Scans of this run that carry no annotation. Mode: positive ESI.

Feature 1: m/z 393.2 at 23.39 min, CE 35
(239.1;17.3), (240.2;12.2), (256.9;4.2), (339.0;15.3), (340.1;10.8), (349.3;7.4), (350.2;3.3), (356.3;7.8),
(357.0;53.9), (358.0;30.1), (375.0;100.0), (375.9;44.5)

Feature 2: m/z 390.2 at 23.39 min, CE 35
(236.3;4.6), (237.1;24.1), (255.1;5.6), (336.2;4.1), (337.1;19.7), (354.1;16.7), (355.0;62.1), (371.2;3.2),
(372.1;26.8), (373.0;100.0)

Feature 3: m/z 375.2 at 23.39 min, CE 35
(132.1;4.8), (221.2;6.0), (231.4;3.0), (238.2;8.0), (239.3;48.6), (255.2;3.1), (257.0;12.6), (291.4;3.3),
(293.2;3.3), (311.2;3.5), (313.3;3.2), (321.3;3.2), (329.3;4.9), (338.9;46.6), (342.1;38.9), (343.2;18.7),
(355.7;4.7), (356.5;22.4), (357.1;100.0), (359.4;3.7)

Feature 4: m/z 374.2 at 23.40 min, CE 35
(131.1;3.0), (220.2;3.7), (237.4;8.2), (238.1;54.9), (256.0;9.7), (320.3;3.8), (337.3;5.9), (338.0;33.2),
(341.3;7.6), (342.3;4.0), (355.2;16.8), (356.0;100.0)

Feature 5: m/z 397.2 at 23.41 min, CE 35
(308.3;5.0), (309.3;3.1), (351.3;54.9), (352.3;100.0), (353.3;10.9)

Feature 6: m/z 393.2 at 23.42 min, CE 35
(239.1;19.3), (240.2;12.9), (257.1;5.7), (339.0;19.4), (340.0;13.7), (349.3;7.8), (350.3;4.0), (356.3;8.0),
(357.0;62.8), (358.0;41.9), (374.4;23.0), (375.1;100.0), (375.9;54.8)

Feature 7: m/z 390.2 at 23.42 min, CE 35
(237.0;29.2), (255.1;5.2), (336.3;6.1), (337.1;20.2), (354.1;16.1), (355.0;66.1), (371.4;7.8), (372.1;25.8),
(372.9;100.0)

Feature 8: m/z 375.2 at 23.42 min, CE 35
(132.1;4.5), (133.1;5.1), (151.1;6.5), (221.2;5.3), (231.8;3.3), (238.0;13.6), (239.2;70.0), (257.1;5.8),
(291.4;3.2), (311.2;4.8), (321.4;4.2), (328.8;6.4), (330.0;3.3), (338.2;7.2), (339.1;43.3), (341.3;4.2),
(342.3;16.4), (343.3;8.1), (355.7;8.0), (356.4;28.1), (357.1;100.0), (358.5;11.0), (359.4;5.9), (365.7;6.5),
(366.5;8.5)

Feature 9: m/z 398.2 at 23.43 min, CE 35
(127.1;7.6), (145.0;52.0), (220.0;3.6), (256.0;7.5), (310.1;6.0), (311.1;6.9), (316.4;3.5), (352.1;6.5),
(353.2;10.3), (354.3;100.0), (355.3;29.4), (362.6;3.3), (363.2;6.9), (364.2;14.0), (367.3;3.6), (380.4;18.0),
(381.4;59.0), (382.2;51.8), (383.3;4.9)

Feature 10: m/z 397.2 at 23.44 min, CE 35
(308.3;5.0), (351.3;45.5), (352.3;100.0), (353.3;10.6), (379.1;4.5)

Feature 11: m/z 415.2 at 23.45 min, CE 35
(145.0;4.2), (371.3;5.3), (372.3;5.8), (373.3;11.0), (374.3;4.1), (382.2;6.7), (398.4;12.3), (399.1;81.9),
(400.0;100.0), (401.2;7.6)

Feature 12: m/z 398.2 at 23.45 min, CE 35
(127.0;19.8), (145.0;90.7), (146.1;3.9), (220.1;3.4), (237.1;4.7), (238.2;3.6), (255.1;4.2), (256.1;5.4),
(310.0;4.2), (311.3;3.5), (337.3;5.7), (352.3;3.4), (354.4;36.4), (355.3;11.8), (363.2;13.7), (364.1;17.1),
(380.5;14.1), (381.2;75.5), (382.2;100.0)

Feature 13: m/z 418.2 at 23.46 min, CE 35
(372.4;11.9), (373.3;30.3), (374.4;15.1), (382.3;3.3), (383.2;5.9), (399.4;3.8), (400.2;42.5), (401.1;100.0)

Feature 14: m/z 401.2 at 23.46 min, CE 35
(127.1;18.9), (145.0;79.1), (146.1;6.1), (239.2;5.7), (257.2;3.4), (310.9;6.4), (337.0;3.1), (338.2;4.1),
(347.2;4.7), (355.3;7.1), (363.4;3.4), (364.2;10.2), (365.2;24.1), (369.3;7.7), (381.0;5.4), (382.2;68.8),
(383.2;100.0)

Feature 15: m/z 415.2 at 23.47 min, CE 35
(371.2;14.1), (372.3;7.4), (381.1;6.5), (398.2;19.8), (399.0;100.0)

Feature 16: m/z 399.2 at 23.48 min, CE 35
(127.0;30.6), (145.0;100.0), (146.0;7.5), (220.1;3.9), (238.1;3.7), (239.2;3.4), (256.0;5.2), (257.0;3.3),
(346.1;3.0), (364.1;19.2), (365.2;11.5), (381.4;17.8), (382.1;86.6), (383.1;50.3)

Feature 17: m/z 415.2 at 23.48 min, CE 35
(372.2;8.3), (373.3;5.9), (382.2;6.8), (399.3;13.8), (400.0;100.0)

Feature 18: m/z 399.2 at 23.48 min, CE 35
(127.1;18.2), (145.0;100.0), (146.0;5.8), (236.9;3.1), (255.1;3.4), (256.0;4.5), (345.2;3.5), (354.2;4.7),
(363.0;10.9), (364.1;13.8), (381.1;89.5), (382.1;83.1)

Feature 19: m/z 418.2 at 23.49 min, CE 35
(372.3;11.9), (373.3;36.5), (374.3;14.4), (383.1;7.4), (399.9;48.3), (401.0;100.0)

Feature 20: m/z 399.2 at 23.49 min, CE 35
(127.1;21.5), (145.0;82.1), (146.2;3.9), (219.1;5.1), (237.2;5.5), (255.0;6.7), (336.2;4.4), (345.2;4.7),
(353.3;19.5), (354.4;4.3), (362.5;6.7), (363.2;17.7), (380.3;27.9), (381.1;100.0)

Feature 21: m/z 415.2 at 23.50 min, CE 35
(145.0;4.8), (371.3;4.1), (372.4;4.8), (373.3;10.9), (374.4;4.4), (381.1;3.4), (382.1;6.1), (398.4;19.5),
(399.2;100.0), (400.1;90.7), (401.1;8.6)

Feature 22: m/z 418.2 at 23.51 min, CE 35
(372.3;5.3), (373.3;24.5), (374.4;10.2), (383.2;7.8), (400.2;35.3), (401.1;100.0)

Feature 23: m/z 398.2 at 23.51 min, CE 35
(127.1;27.8), (145.0;97.8), (146.1;5.7), (237.0;5.5), (238.2;5.0), (255.1;4.4), (256.1;5.9), (337.2;3.7),
(345.0;3.3), (346.3;6.0), (363.1;11.9), (364.1;14.2), (380.5;7.5), (381.1;100.0), (382.0;67.5), (382.8;3.3)

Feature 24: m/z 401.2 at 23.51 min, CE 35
(127.0;17.3), (145.0;73.0), (146.1;6.9), (238.3;3.1), (239.0;3.9), (256.9;3.5), (364.1;6.7), (365.2;15.3),
(382.1;40.7), (383.2;100.0)

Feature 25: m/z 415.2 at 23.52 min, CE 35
(145.0;3.0), (371.3;11.8), (372.3;7.7), (381.2;7.1), (398.4;24.6), (399.0;100.0)

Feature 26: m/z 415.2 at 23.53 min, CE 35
(145.1;4.3), (371.2;3.2), (372.3;5.5), (373.4;11.5), (381.1;3.2), (382.0;5.9), (398.3;9.2), (399.1;77.1),
(400.0;100.0), (401.0;11.4)

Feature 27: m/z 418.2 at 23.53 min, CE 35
(145.0;3.4), (331.4;3.5), (372.3;13.1), (373.3;58.1), (374.4;23.2), (383.1;6.2), (400.0;77.1), (401.0;100.0)

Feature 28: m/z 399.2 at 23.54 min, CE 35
(127.0;22.8), (145.0;82.7), (146.0;6.6), (221.0;3.3), (257.1;4.7), (338.1;3.9), (364.2;7.5), (365.1;24.3),
(382.0;57.7), (383.1;100.0)

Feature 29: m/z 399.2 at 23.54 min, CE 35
(127.0;23.4), (145.0;100.0), (146.0;3.6), (238.0;5.2), (255.1;4.4), (256.1;3.6), (312.6;3.0), (346.2;5.8),
(354.2;10.0), (362.6;5.6), (363.3;4.6), (364.1;16.7), (367.2;3.8), (380.5;10.6), (381.2;90.1), (382.1;79.8)

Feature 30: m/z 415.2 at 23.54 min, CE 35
(371.2;11.6), (372.2;7.2), (381.1;4.8), (398.2;11.8), (399.0;100.0)

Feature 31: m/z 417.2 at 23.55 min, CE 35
(372.2;5.0), (373.3;8.5), (374.4;3.8), (381.2;3.9), (382.1;5.1), (398.4;13.0), (399.1;76.4), (400.0;100.0),
(401.1;7.2)

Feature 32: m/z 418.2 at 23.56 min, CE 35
(144.9;3.6), (372.3;8.1), (373.3;32.0), (374.3;13.1), (383.1;6.3), (400.2;42.2), (401.1;100.0)

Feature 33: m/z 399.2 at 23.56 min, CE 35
(127.0;17.3), (145.1;49.6), (146.1;5.0), (221.2;4.3), (239.0;4.6), (257.2;3.8), (338.1;3.2), (347.2;3.5),
(355.1;3.5), (362.6;3.8), (364.1;7.8), (365.2;15.8), (382.1;47.0), (383.2;100.0)

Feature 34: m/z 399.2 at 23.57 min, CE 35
(127.0;26.2), (145.0;93.6), (146.1;5.6), (255.0;4.3), (256.0;3.5), (337.3;3.2), (354.7;4.8), (363.1;16.4),
(364.2;16.4), (367.2;3.9), (380.6;16.2), (381.2;100.0), (382.1;76.4)

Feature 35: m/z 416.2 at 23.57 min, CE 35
(371.2;11.7), (372.3;7.5), (381.3;5.8), (398.9;100.0)

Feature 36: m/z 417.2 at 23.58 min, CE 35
(371.3;4.7), (372.3;4.1), (373.3;11.9), (374.3;3.8), (381.1;5.1), (382.0;4.9), (398.4;16.8), (399.1;75.6),
(400.0;100.0), (401.1;12.8)

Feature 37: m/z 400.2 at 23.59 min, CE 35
(127.1;25.8), (145.0;85.4), (146.1;3.9), (238.1;4.9), (254.9;3.2), (256.1;4.7), (259.1;3.3), (337.2;4.0),
(346.3;4.2), (353.4;5.4), (354.2;6.4), (355.2;4.7), (363.1;14.5), (364.3;12.8), (367.3;5.2), (381.1;100.0),
(382.1;76.2), (384.0;3.3), (390.5;7.6)

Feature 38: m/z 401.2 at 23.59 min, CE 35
(127.1;22.3), (145.0;78.0), (146.1;6.7), (239.1;4.1), (257.1;6.2), (316.4;3.4), (337.2;6.0), (338.4;6.2),
(354.6;10.1), (363.5;3.4), (364.3;14.6), (365.3;15.6), (368.3;7.7), (369.3;3.2), (381.5;16.9), (382.1;73.6),
(383.1;100.0), (384.2;4.2), (391.6;8.3)

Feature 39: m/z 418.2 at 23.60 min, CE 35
(355.3;6.0), (372.3;14.4), (373.2;44.7), (374.4;16.4), (383.1;8.0), (399.5;6.6), (400.2;51.1), (401.1;100.0)

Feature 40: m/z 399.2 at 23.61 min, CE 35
(127.0;24.4), (145.0;83.7), (146.1;5.0), (237.2;7.5), (255.1;7.0), (345.2;5.2), (353.2;19.2), (354.3;3.5),
(362.2;7.8), (363.1;25.0), (365.4;3.1), (367.3;5.2), (380.3;40.3), (381.1;100.0), (382.1;3.6), (383.1;4.3)

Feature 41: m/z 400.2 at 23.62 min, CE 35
(127.1;24.5), (145.0;100.0), (146.1;5.4), (255.2;3.3), (337.2;3.1), (345.2;4.1), (346.2;3.2), (353.1;3.6),
(363.0;22.1), (364.1;12.9), (381.1;77.3), (382.1;52.3), (383.4;3.4), (390.1;3.1)

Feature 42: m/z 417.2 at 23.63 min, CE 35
(371.2;7.3), (372.3;17.2), (373.3;11.0), (382.2;4.5), (399.0;27.4), (400.0;100.0)

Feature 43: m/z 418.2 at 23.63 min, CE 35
(337.3;4.0), (355.2;7.7), (372.3;13.7), (373.3;45.5), (374.3;19.5), (382.3;3.7), (383.1;6.6), (399.4;12.7),
(400.3;46.3), (401.0;100.0), (409.0;3.8)

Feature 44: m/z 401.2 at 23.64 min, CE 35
(127.0;16.3), (145.0;75.2), (146.1;6.7), (209.2;5.0), (221.2;3.7), (238.3;3.5), (239.3;6.5), (257.1;4.6),
(259.1;3.5), (260.2;5.9), (261.2;5.1), (310.4;5.5), (338.2;4.8), (339.2;4.4), (347.1;12.9), (354.3;5.6),
(355.3;12.9), (364.3;15.4), (365.2;20.0), (367.2;5.2), (368.3;6.5), (369.2;6.2), (372.1;4.1), (382.0;50.8),
(383.1;100.0), (384.2;7.5), (391.4;10.9), (392.3;4.1)

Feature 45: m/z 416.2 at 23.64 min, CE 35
(371.2;16.6), (372.3;10.6), (381.0;4.2), (397.6;4.0), (398.9;100.0)

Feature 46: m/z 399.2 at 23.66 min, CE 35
(127.1;20.2), (145.0;100.0), (146.1;7.7), (238.1;3.7), (346.2;4.4), (347.2;3.0), (364.0;31.1), (365.1;15.6),
(382.0;63.0), (383.2;30.2)

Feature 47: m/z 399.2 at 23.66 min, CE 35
(127.0;32.7), (145.0;100.0), (188.5;4.5), (193.0;7.7), (211.3;5.7), (227.2;6.3), (228.1;10.1), (238.3;4.6),
(259.0;53.2), (260.3;15.5), (316.3;6.8), (317.2;4.4), (326.2;5.2), (346.2;9.6), (353.3;4.4), (354.1;14.5),
(355.2;8.8), (363.0;17.5), (364.1;27.9), (367.2;15.6), (368.3;8.4), (371.4;4.2), (380.6;7.4), (381.4;78.9),
(382.2;69.3), (384.3;4.8), (390.5;10.8), (391.2;9.4)

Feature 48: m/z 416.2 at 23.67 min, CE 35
(229.1;3.3), (331.2;4.4), (355.3;6.3), (372.2;26.0), (373.2;96.9), (374.3;41.2), (382.1;3.6), (383.2;3.5),
(399.3;7.4), (400.2;65.3), (401.1;100.0)

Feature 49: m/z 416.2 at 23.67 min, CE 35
(371.2;7.4), (372.3;29.2), (373.3;17.2), (382.0;3.7), (399.3;21.0), (400.0;100.0)

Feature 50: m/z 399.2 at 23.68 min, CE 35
(126.9;22.8), (145.0;100.0), (146.1;7.1), (227.1;4.9), (228.2;8.0), (237.1;6.2), (254.9;3.4), (257.8;3.6),
(259.1;49.3), (298.8;3.1), (345.1;8.7), (353.2;19.0), (362.4;12.0), (363.2;33.8), (366.3;4.4), (367.3;13.2),
(380.3;25.0), (381.1;78.9), (382.2;4.0), (383.4;3.9), (389.7;6.7), (390.5;4.0)

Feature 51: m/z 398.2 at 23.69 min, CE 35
(127.0;24.1), (145.0;100.0), (146.1;5.2), (237.2;3.4), (238.1;3.9), (345.1;5.1), (346.1;4.5), (363.1;26.8),
(364.1;21.7), (380.5;6.9), (381.1;39.9), (382.1;32.5)

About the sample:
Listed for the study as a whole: Medicago truncatula, blank sample
Acquired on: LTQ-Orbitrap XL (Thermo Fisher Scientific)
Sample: tissue: shoot; treatment: 13C-labeled; organism: Medicago truncatula; cultivar: Jemalong A17
Dataset: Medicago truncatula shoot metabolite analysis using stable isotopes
